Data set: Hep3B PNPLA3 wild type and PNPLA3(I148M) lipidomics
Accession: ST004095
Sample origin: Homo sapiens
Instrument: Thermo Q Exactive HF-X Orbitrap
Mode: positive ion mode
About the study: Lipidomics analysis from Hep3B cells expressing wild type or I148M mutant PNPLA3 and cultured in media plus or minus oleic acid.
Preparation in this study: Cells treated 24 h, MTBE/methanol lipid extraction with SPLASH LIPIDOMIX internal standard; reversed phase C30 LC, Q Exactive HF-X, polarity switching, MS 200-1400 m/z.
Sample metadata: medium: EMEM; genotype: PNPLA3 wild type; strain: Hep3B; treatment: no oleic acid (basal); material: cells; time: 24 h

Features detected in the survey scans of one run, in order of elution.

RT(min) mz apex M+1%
13.43 1326.8609 7.3e5 79
13.43 687.5755 6.1e5 -
13.46 1129.9557 5.6e6 65
13.46 1145.9288 5.4e5 -
13.47 706.5381 3.7e6 -
13.47 848.6171 1.1e6 -
13.47 1376.0767 5.5e5 -
13.50 1080.7402 3.1e6 64
13.50 1171.9461 6.5e5 87
13.50 688.5504 6.3e5 51
13.52 1155.9709 6.4e6 76
13.52 655.4694 5.1e6 47
13.52 605.4539 4.8e6 42
13.52 549.4875 4.5e6 39
13.52 312.2613 1.3e6 26
13.52 214.3976 8.5e5 -
13.52 713.6555 6.0e5 60
13.52 287.2366 5.8e5 -
13.52 1102.7221 5.4e5 -
13.54 820.5834 4.6e6 56
13.54 862.6313 3.0e6 67
13.54 617.5134 2.8e6 44
13.54 1205.9865 2.5e6 76
13.54 570.4574 2.1e6 -
13.54 361.2733 1.2e6 33
13.54 1253.8088 8.1e5 91
13.54 567.4982 7.6e5 -
13.54 1151.0147 7.1e5 94
13.54 662.5344 5.6e5 -
13.55 1232.0021 1.7e6 71
13.55 934.6372 1.4e6 39
13.55 527.4345 6.6e5 -
13.56 311.2578 6.0e6 -
13.56 339.2891 4.0e6 27
13.56 681.4846 3.3e6 42
13.56 575.5031 2.5e6 37
13.56 643.5288 1.5e6 44
13.56 653.5500 8.4e5 -
13.58 1181.9865 4.6e6 80
13.58 631.4695 3.9e6 42
13.58 524.5399 1.8e6 42
13.58 571.4609 7.7e5 -
13.59 1208.0012 1.8e6 96
13.59 1258.0167 8.9e5 69
13.59 1363.0737 5.9e5 -
13.59 1519.1491 5.5e5 -
13.61 797.6530 3.4e6 50
13.61 702.5408 3.3e6 42
13.61 1132.7711 2.1e6 75
13.61 1530.1441 8.8e5 -
13.61 1154.7536 6.1e5 -
13.61 1582.1765 5.5e5 -
13.63 718.5740 6.0e6 46
13.63 629.5500 4.6e6 47
13.63 792.5511 4.3e6 48
13.63 591.5341 2.1e6 34
13.63 754.5350 1.7e6 -
13.63 1540.1331 1.4e6 89
13.63 1544.1602 9.4e5 92
13.63 796.6186 8.0e5 -
13.63 1502.1173 7.9e5 82
13.63 1401.0880 7.5e5 71
13.63 1149.7988 6.8e5 51
13.63 1375.0732 6.5e5 -
13.63 1389.0893 5.8e5 90
13.63 1570.1735 5.4e5 -
13.64 816.6280 5.6e5 -
13.66 744.5900 6.8e6 37
13.66 686.5737 1.6e6 62
13.66 774.5172 8.4e5 -
13.66 774.6835 8.1e5 47
13.66 760.6671 7.1e5 -
13.66 774.6672 6.5e5 -
13.66 1583.1794 6.5e5 -
13.66 818.6389 6.2e5 74
13.67 691.5269 1.3e6 65
13.67 755.5394 8.3e5 -
13.67 813.5489 7.7e5 -
13.67 858.5974 7.3e5 -
13.67 1364.0777 6.9e5 -
13.67 766.5716 5.8e5 -
13.67 856.6526 5.6e5 -
13.68 728.5585 1.6e6 52
13.70 840.6380 3.6e6 23
13.70 850.6317 1.5e6 65
13.70 768.3353 5.8e5 -
13.70 812.5279 5.5e5 -
13.72 822.5973 3.7e6 56
13.72 815.6256 3.2e6 -
13.72 850.5710 8.6e5 73
13.73 614.4836 2.0e6 -
13.73 1263.8304 1.5e6 97
13.75 860.6137 1.7e6 54
13.76 774.5349 9.8e5 -
13.78 771.6369 1.3e6 -
13.79 540.4469 1.3e6 -
13.81 584.4730 1.2e6 -
13.81 970.7188 1.1e6 62
13.81 890.6355 6.9e5 64
13.81 663.6391 5.6e5 -
13.81 1482.9032 5.3e5 104
13.82 1123.7825 7.1e5 46
13.82 804.5483 6.8e5 57
13.82 338.3415 5.9e5 -
13.84 794.6056 3.5e6 59
13.84 1106.7558 2.9e6 73
13.84 604.5064 1.2e6 44
13.84 628.4993 1.1e6 -
13.84 772.6414 6.4e5 36
13.84 530.5291 6.3e5 40
13.84 1457.9209 5.3e5 91
13.84 1128.7380 5.3e5 79
13.84 551.5588 5.2e5 -
13.85 824.6157 3.6e6 49
13.85 778.5750 2.7e6 51
13.85 1181.0394 2.4e6 76
13.85 352.2456 7.9e5 -
13.85 1207.0567 7.3e5 65
13.85 264.2685 5.7e5 -
13.85 1154.0767 5.7e5 -
13.87 631.4698 4.8e6 49
13.87 1207.9988 2.2e6 81
13.87 610.5856 1.8e6 40
13.88 337.2734 2.8e6 22
13.88 313.2735 2.1e6 23
13.88 575.5030 1.9e6 35
13.88 842.5909 1.8e6 52
13.88 1234.0186 1.6e6 98
13.88 339.2893 1.2e6 27
13.90 636.5560 6.1e6 51
13.90 657.4854 2.9e6 32
13.90 820.6218 2.4e6 62
13.90 868.6066 1.1e6 55
13.90 601.5190 1.0e6 55
13.90 1279.8256 9.0e5 65
13.91 274.2738 2.4e6 -
13.91 658.5960 7.4e5 -
13.91 1260.0342 5.5e5 98
13.93 271.1514 7.8e5 -
13.95 290.2688 5.7e5 -
13.96 745.6557 4.2e6 44
13.96 1237.8144 2.6e6 77
13.96 707.6055 1.8e6 52
13.96 1027.9124 1.2e6 91
13.96 1259.7953 6.5e5 64
13.96 234.0971 5.4e5 -
13.98 723.6017 4.1e6 45
13.98 721.5927 3.0e6 -
13.98 729.6611 2.4e6 39
13.98 725.6872 7.6e5 46
13.98 759.6730 6.7e5 -
13.98 769.5911 5.7e5 -
13.99 1011.9058 9.5e5 78
14.02 227.0702 1.4e6 -
14.04 748.6139 1.4e6 -
14.04 944.7029 9.5e5 42
14.04 722.5955 7.6e5 -
14.05 720.5896 5.7e6 -
14.05 691.5273 1.1e6 -
14.05 641.5974 1.1e6 61
14.05 686.5747 1.0e6 43
14.05 658.6243 7.8e5 53
14.07 818.5664 2.1e6 50
14.07 655.5657 1.2e6 39
14.08 707.4936 8.7e5 46
14.08 369.3513 7.1e5 31
14.08 640.5628 5.6e5 62
14.10 846.6001 2.4e6 50
14.10 717.5438 6.9e5 -
14.10 712.5872 5.6e5 55
14.10 910.6363 5.4e5 44
14.10 600.5718 5.3e5 -
14.12 633.5814 5.5e5 45
14.13 792.5511 3.4e6 51
14.13 629.5501 2.8e6 45
14.13 866.2003 7.7e5 66
14.13 1353.8619 7.6e5 64
14.13 1540.1333 5.6e5 87
14.15 772.6214 1.6e6 47
14.15 768.5883 1.0e6 -
14.15 860.6144 9.6e5 58
14.15 1120.7720 9.3e5 65
14.15 384.3257 5.8e5 -
14.15 814.5303 5.3e5 -
14.19 614.5481 4.7e6 42
14.19 636.6031 1.2e6 31
14.19 889.6514 6.0e5 -
14.21 592.5663 4.6e6 40
14.21 574.5556 4.2e6 42
14.21 665.5117 2.1e6 65
14.21 681.4846 1.4e6 41
14.21 782.6541 6.7e5 40
14.22 826.6312 2.1e6 51
14.22 660.5563 1.9e6 49
14.22 1202.0989 6.9e5 59
14.22 848.6131 6.6e5 -
14.22 770.6036 6.5e5 -
14.24 641.5115 6.0e6 42
14.24 636.5562 4.1e6 41
14.24 1198.0897 1.9e6 90
14.24 890.6629 1.1e6 63
14.24 888.6463 9.9e5 -
14.24 1229.0634 8.3e5 100
14.24 619.5294 7.6e5 48
14.24 572.5242 5.9e5 -
14.25 796.6212 5.4e6 50
14.25 820.5844 4.3e6 53
14.25 605.5844 4.2e6 41
14.25 626.5139 2.7e6 35
14.25 657.4855 2.0e6 32
14.25 577.4802 1.8e6 31
14.25 570.5471 1.5e6 41
14.25 346.3332 1.4e6 28
14.25 313.2735 1.4e6 -
14.25 1165.0310 1.2e6 74
14.25 808.6358 1.0e6 32
14.25 363.2892 7.9e5 -
14.25 609.5330 6.7e5 -
14.27 662.5719 1.7e6 59
14.27 667.5275 1.5e6 47
14.27 299.2580 1.5e6 20
14.27 844.5816 1.4e6 49
14.27 938.6767 1.3e6 86
14.27 683.5001 7.5e5 -
14.27 341.3050 6.1e5 -
14.28 1191.0471 1.2e6 46
14.28 681.5810 8.0e5 -
14.28 918.6216 5.4e5 -
14.30 756.6351 4.6e6 51
14.30 778.6161 2.0e6 55
14.30 603.4958 1.7e6 46
14.30 738.6236 1.6e6 53
14.30 1263.8291 8.0e5 66
14.30 1398.1487 7.4e5 88
14.30 943.6322 6.6e5 -
14.31 807.6355 2.0e6 -
14.31 579.5341 1.2e6 47
14.31 619.4700 1.1e6 -
14.31 886.6281 6.5e5 -
14.31 576.5680 5.9e5 -
14.33 862.6315 2.1e6 62
14.33 631.5656 1.6e6 47
14.33 598.5403 1.4e6 41
14.33 629.5088 8.1e5 46
14.33 325.2737 5.2e5 -
14.34 781.6200 3.7e6 41
14.34 800.5556 1.7e6 71
14.34 794.5670 1.4e6 38
14.34 763.6841 1.1e6 -
14.34 1391.1044 9.5e5 94
14.34 1365.0886 9.2e5 105
14.34 852.5778 6.8e5 -
14.34 742.5359 6.8e5 -
14.34 734.6052 5.5e5 -
14.36 836.6143 5.7e6 55
14.36 214.3927 1.3e6 -
14.36 768.7923 1.2e6 -
14.36 810.6820 9.0e5 -
14.36 1417.1175 6.0e5 -
14.37 890.6349 2.7e6 39
14.37 1560.1931 1.2e6 104
14.37 624.5551 1.1e6 49
14.37 792.6691 8.2e5 -
14.37 1603.2402 7.8e5 -
14.37 787.1003 5.4e5 -
14.38 756.4816 1.2e6 -
14.38 1524.1911 9.3e5 -
14.38 858.6687 6.7e5 -
14.38 302.7915 6.6e5 -
14.38 1519.1498 5.9e5 -
14.40 833.6510 6.7e6 50
14.40 1550.2111 2.1e6 -
14.40 762.5194 1.7e6 -
14.40 214.3966 1.2e6 -
14.40 806.6378 1.2e6 -
14.40 1094.7540 9.3e5 61
14.40 830.6475 8.7e5 -
14.40 784.5214 5.8e5 -
14.40 1558.2408 5.6e5 -
14.41 1492.1314 4.9e6 107
14.41 1508.1619 3.4e6 74
14.41 808.6664 2.2e6 57
14.41 766.6125 1.4e6 -
14.41 752.5699 7.9e5 -
14.41 747.6511 7.1e5 -
14.41 208.0391 6.1e5 -
14.41 740.6427 5.8e5 -
14.43 798.6281 7.8e5 -
14.43 1562.1977 7.6e5 -
14.43 789.0368 7.2e5 -
14.43 764.5648 6.3e5 -
14.43 1530.1468 6.3e5 -
14.43 302.7884 5.9e5 -
14.43 1525.1968 5.6e5 -
14.45 1534.1783 5.9e6 87
14.45 790.5345 1.1e6 -
14.45 1515.1167 9.4e5 -
14.45 1602.2395 8.2e5 -
14.45 852.6464 6.5e5 -
14.45 738.6218 6.4e5 -
14.46 1337.8670 3.1e6 81
14.46 778.5754 3.1e6 54
14.46 1577.2309 2.7e6 52
14.46 1359.8481 1.3e6 102
14.46 1556.1591 1.1e6 53
14.46 800.1076 9.6e5 -
14.46 688.5204 9.3e5 -
14.46 1568.1757 7.7e5 85
14.46 758.6053 5.5e5 -
14.46 783.6244 5.2e5 -
14.47 824.6071 2.9e6 -
14.47 1354.8939 2.0e6 78
14.47 757.6382 9.2e5 -
14.47 798.0914 7.0e5 -
14.47 659.5976 6.3e5 -
14.47 1572.1934 5.6e5 -
14.47 1610.2074 5.3e5 -
14.49 1551.2126 1.9e6 54
14.50 1576.2267 2.5e6 -
14.50 794.6223 7.5e5 -
14.52 1150.7819 3.7e6 68
14.52 811.0988 1.1e6 -
14.52 788.7503 1.1e6 -
14.52 716.5520 7.7e5 -
14.53 788.6815 5.8e6 44
14.53 788.7008 4.7e6 48
14.53 826.5722 3.9e6 48
14.53 832.6545 2.5e6 -
14.53 792.6281 2.4e6 -
14.53 762.6386 2.3e6 -
14.53 892.6065 2.2e6 52
14.53 658.5100 1.9e6 -
14.53 788.7261 1.6e6 53
14.53 878.5862 1.6e6 50
14.53 1598.2065 9.3e5 -
14.53 788.7743 8.8e5 -
14.53 872.5669 7.0e5 -
14.53 759.6718 6.5e5 -
14.53 1204.9048 6.4e5 -
14.55 565.5665 5.8e6 42
14.55 782.1792 2.3e6 -
14.55 848.6166 1.7e6 69
14.55 796.1461 1.2e6 -
14.55 783.1714 1.1e6 -
14.56 795.1300 2.3e6 -
14.59 789.5333 1.3e6 -
14.59 946.5713 1.1e6 55
14.59 860.2502 7.4e5 78
14.59 788.4561 6.6e5 -
14.61 788.4800 6.8e5 -
14.61 859.2500 6.6e5 -
14.62 766.5731 1.1e6 -
14.62 789.5511 7.6e5 -
14.64 1584.1927 7.8e5 79
14.64 764.6400 7.7e5 53
14.65 782.6531 3.5e6 42
14.65 655.5642 1.0e6 55
14.65 895.6233 5.9e5 -
14.67 807.6348 5.3e6 44
14.67 804.6336 1.6e6 44
14.67 818.5641 9.5e5 -
14.67 662.5723 8.8e5 44
14.67 1120.7696 7.9e5 72
14.67 601.4711 6.2e5 -
14.67 891.6661 5.3e5 -
14.68 1333.8331 1.1e6 59
14.70 1311.8515 2.2e6 73
14.70 1328.8786 1.5e6 72
14.71 788.6844 9.1e5 -
14.73 844.6070 1.4e6 53
14.73 703.5402 5.2e5 -
14.74 841.6506 1.9e6 29
14.74 1251.8303 9.6e5 58
14.74 809.6433 6.4e5 -
14.76 568.5663 7.3e5 35
14.76 988.7309 6.8e5 61
14.77 602.5479 7.6e5 41
14.77 562.5563 5.8e5 54
14.79 580.5661 6.0e5 56
14.80 686.5728 5.5e6 42
14.80 691.5274 4.0e6 51
14.80 840.6461 3.8e6 -
14.80 707.4993 2.2e6 49
14.80 341.3051 1.0e6 14
14.80 759.6727 6.7e5 -
14.80 860.6150 5.9e5 60
14.82 747.6632 6.1e5 -
14.84 781.5833 9.2e5 -
14.86 776.6163 3.8e6 -
14.86 1028.9164 9.7e5 -
14.86 788.6842 5.8e5 -
14.87 707.6051 1.7e6 -
14.87 654.5798 7.4e5 48
14.87 632.5975 5.9e5 47
14.87 614.5866 5.4e5 50
14.89 1151.8139 2.0e6 67
14.89 1156.7700 1.7e6 76
14.89 630.6177 5.6e5 47
14.90 868.6063 1.8e6 55
14.90 527.4347 7.1e5 -
